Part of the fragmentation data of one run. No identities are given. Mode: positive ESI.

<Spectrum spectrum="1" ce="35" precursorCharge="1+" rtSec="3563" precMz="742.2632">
<MZ>415.2257 420.3124 423.3186 433.2759 449.2163 469.2924 492.2081 577.3541 595.2857 613.3111 649.3714 667.3367 706.4197 723.4191 724.3159</MZ>
<h>99 48 107 206 75 42 74 83 1000 524 120 242 67 78 727</h>
</Spectrum>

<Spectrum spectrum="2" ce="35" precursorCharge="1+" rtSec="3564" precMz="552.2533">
<MZ>372.3255 373.2888</MZ>
<h>1000 336</h>
</Spectrum>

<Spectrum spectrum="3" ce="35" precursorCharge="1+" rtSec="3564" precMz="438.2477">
<MZ>274.2180 292.2625 302.3501 320.3215 392.4061 420.3254</MZ>
<h>63 847 67 47 52 1000</h>
</Spectrum>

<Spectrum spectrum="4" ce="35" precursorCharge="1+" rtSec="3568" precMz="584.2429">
<MZ>274.0989 308.0652 326.0915 437.2377 455.1917 509.3458 540.3981 566.2357</MZ>
<h>53 126 85 1000 187 106 145 263</h>
</Spectrum>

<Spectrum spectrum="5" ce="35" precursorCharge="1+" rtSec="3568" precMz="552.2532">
<MZ>372.3251</MZ>
<h>1000</h>
</Spectrum>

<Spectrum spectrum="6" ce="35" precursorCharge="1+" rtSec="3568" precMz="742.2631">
<MZ>415.1931 423.2309 433.2565 443.2347 449.2719 492.2612 510.2928 577.3118 595.2858 612.3170 613.4476 649.4662 667.2928 706.3745 723.3262 724.3382</MZ>
<h>103 51 294 53 48 74 53 69 1000 50 524 103 229 64 80 688</h>
</Spectrum>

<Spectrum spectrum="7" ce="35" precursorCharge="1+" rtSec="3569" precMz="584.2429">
<MZ>274.1131 308.1053 326.1224 352.1448 437.3019 438.2763 455.1801 456.2398 509.3602 510.4334 540.3347 541.4103 566.3590 567.4294</MZ>
<h>87 91 82 40 1000 230 264 42 129 42 147 44 249 71</h>
</Spectrum>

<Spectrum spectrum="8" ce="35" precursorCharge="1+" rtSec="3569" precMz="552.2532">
<MZ>372.3710 373.4179</MZ>
<h>1000 309</h>
</Spectrum>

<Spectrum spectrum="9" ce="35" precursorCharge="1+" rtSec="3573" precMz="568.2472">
<MZ>274.1388 388.4547 403.2342 421.3030 438.4778 439.3447 475.1774 493.4510 549.6557 550.3780</MZ>
<h>82 55 266 1000 85 178 87 109 126 761</h>
</Spectrum>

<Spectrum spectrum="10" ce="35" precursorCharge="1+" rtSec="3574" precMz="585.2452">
<MZ>274.0313 275.2927 301.2198 308.1520 310.1250 326.0618 352.1462 419.2239 437.2720 438.2906 455.1483 456.2221 509.2769 510.3253 522.4591 540.4230 541.4569 566.3235 567.2816</MZ>
<h>88 73 101 162 43 118 41 53 1000 260 362 75 218 50 58 327 75 355 137</h>
</Spectrum>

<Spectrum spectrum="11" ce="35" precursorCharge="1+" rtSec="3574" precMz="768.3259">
<MZ>276.2016 327.2487 328.1666 345.2043 381.1782 406.3523 457.2206 474.3103 475.3380 493.4284 586.2670 602.4693 603.3864 604.4125 621.3087 639.4495 706.4298 732.4050 733.5527 749.7588 750.4334 751.1230</MZ>
<h>103 96 59 265 146 87 87 258 194 122 53 89 698 83 876 264 118 80 60 190 1000 64</h>
</Spectrum>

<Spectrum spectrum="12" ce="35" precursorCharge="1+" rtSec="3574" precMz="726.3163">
<MZ>320.3779 321.2928 405.3258 417.3850 418.6840 451.2903 468.3751 469.2579 549.3595 567.3957 579.3461 596.8481 597.5123 608.8149 650.3924 651.4460 665.4787 673.2549 697.6057 707.5338 708.3550 709.1567</MZ>
<h>101 181 104 970 90 221 176 276 170 91 488 284 559 110 109 170 194 96 107 476 1000 88</h>
</Spectrum>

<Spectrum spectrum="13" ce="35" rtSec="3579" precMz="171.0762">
<MZ>89.0442 109.0354 112.9927 125.0149 125.9699 128.8981 129.9968 142.9499 153.1000 154.0518</MZ>
<h>314 54 54 47 315 93 1000 156 289 53</h>
</Spectrum>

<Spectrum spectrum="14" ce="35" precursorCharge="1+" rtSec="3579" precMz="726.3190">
<MZ>389.3534 417.2296 451.1489 469.1407 476.0660 494.1628 549.3737 579.3227 596.5917 597.4620 650.4487 651.3985 655.6004 664.7139 665.4968 666.6967 672.6101 682.5355 689.4034 690.2770 697.0728 708.3226</MZ>
<h>77 537 218 158 110 153 172 653 302 1000 65 171 54 214 117 84 72 91 78 54 76 760</h>
</Spectrum>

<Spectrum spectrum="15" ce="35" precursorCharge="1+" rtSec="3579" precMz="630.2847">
<MZ>597.7174 598.3218</MZ>
<h>111 1000</h>
</Spectrum>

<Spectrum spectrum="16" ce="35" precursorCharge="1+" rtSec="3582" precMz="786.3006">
<MZ>564.3299 581.7769 582.4417 639.3262 657.2903 711.3987 768.4498</MZ>
<h>123 46 206 1000 925 223 68</h>
</Spectrum>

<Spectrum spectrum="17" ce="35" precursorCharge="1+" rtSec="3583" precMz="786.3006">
<MZ>564.3087 565.3642 582.3141 583.2700 639.4230 640.3813 657.3412 658.3246 711.3637 712.3812 768.3953</MZ>
<h>107 43 247 57 933 271 1000 228 244 58 77</h>
</Spectrum>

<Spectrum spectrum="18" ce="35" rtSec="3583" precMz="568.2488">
<MZ>259.1913 369.2787 388.2986 403.2123 421.1968 422.2275 438.3135 439.3500 475.5193 493.3831 550.2529</MZ>
<h>55 49 93 130 378 105 53 209 53 97 1000</h>
</Spectrum>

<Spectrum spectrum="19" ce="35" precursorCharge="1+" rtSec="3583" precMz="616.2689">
<MZ>469.3085 487.3323 566.3825 598.2885</MZ>
<h>432 70 78 1000</h>
</Spectrum>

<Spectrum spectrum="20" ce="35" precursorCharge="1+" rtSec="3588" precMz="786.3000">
<MZ>564.3907 582.2484 639.3404 656.3633 657.3599 711.2799 768.4067</MZ>
<h>136 261 1000 82 836 279 72</h>
</Spectrum>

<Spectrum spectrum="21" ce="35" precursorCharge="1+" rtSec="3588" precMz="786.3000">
<MZ>564.3676 582.3284 583.3204 639.4415 640.3983 657.3359 658.4239 711.3128 712.4605 768.3990</MZ>
<h>119 245 55 965 246 1000 210 234 54 80</h>
</Spectrum>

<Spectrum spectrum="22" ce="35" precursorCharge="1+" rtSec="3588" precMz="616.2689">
<MZ>469.2817 487.3472 566.4276 598.3162</MZ>
<h>453 41 132 1000</h>
</Spectrum>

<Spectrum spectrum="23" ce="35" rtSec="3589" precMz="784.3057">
<MZ>552.4243 562.2947 580.3268 637.3776 654.8141 655.4864 709.3841 766.4522</MZ>
<h>45 125 213 1000 80 742 206 98</h>
</Spectrum>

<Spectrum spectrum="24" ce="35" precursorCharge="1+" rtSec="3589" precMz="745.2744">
<MZ>322.1590 451.2288 597.4937 598.3635 615.3920 616.3346 726.5845 727.3816</MZ>
<h>50 43 178 1000 96 227 251 904</h>
</Spectrum>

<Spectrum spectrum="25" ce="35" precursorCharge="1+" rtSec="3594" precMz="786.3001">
<MZ>554.3449 564.2458 582.2664 638.6216 639.4094 657.2514 711.4896 768.4310</MZ>
<h>49 150 305 126 1000 992 257 78</h>
</Spectrum>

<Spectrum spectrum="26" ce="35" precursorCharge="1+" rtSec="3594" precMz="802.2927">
<MZ>570.2661 580.3521 597.4685 598.3062 654.3420 655.4033 671.4745 672.5179 673.3818 727.4152 784.4365</MZ>
<h>56 72 71 246 63 500 44 278 1000 130 170</h>
</Spectrum>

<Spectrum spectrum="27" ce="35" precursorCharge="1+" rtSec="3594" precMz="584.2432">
<MZ>193.0752 231.0812 247.2120 257.2696 275.3262 290.1252 293.2223 301.1700 308.0608 311.1841 313.1561 326.0624 334.2706 352.2004 367.0991 419.2834 437.2664 455.1967 491.2870 509.2896 565.4178 566.3079</MZ>
<h>94 115 97 115 213 97 105 261 284 94 180 253 149 108 102 222 999 1000 131 429 115 766</h>
</Spectrum>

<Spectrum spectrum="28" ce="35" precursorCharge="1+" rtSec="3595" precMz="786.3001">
<MZ>564.3503 582.2807 583.3815 639.4427 640.4026 657.3403 658.3565 711.3860 712.4022 768.4166</MZ>
<h>110 247 58 947 265 1000 200 238 52 71</h>
</Spectrum>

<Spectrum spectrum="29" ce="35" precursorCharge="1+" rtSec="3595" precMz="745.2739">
<MZ>322.1708 451.1938 597.5258 598.3487 615.3140 616.3942 726.5393 727.3882</MZ>
<h>46 60 144 1000 121 257 209 921</h>
</Spectrum>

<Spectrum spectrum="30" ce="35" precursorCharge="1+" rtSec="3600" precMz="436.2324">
<MZ>217.2351 262.1650 290.2630 300.3300 318.1524 418.3427</MZ>
<h>56 43 341 61 473 1000</h>
</Spectrum>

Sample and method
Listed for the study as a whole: Petroselinum crispum, blank sample
Acquired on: LTQ-FT (Thermo Fisher Scientific)
Run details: treatment: cultivation shelf grown, 34S labeled; cultivar: Paramount; organism: Petroselinum crispum
Project: LC-MS analysis of parsley
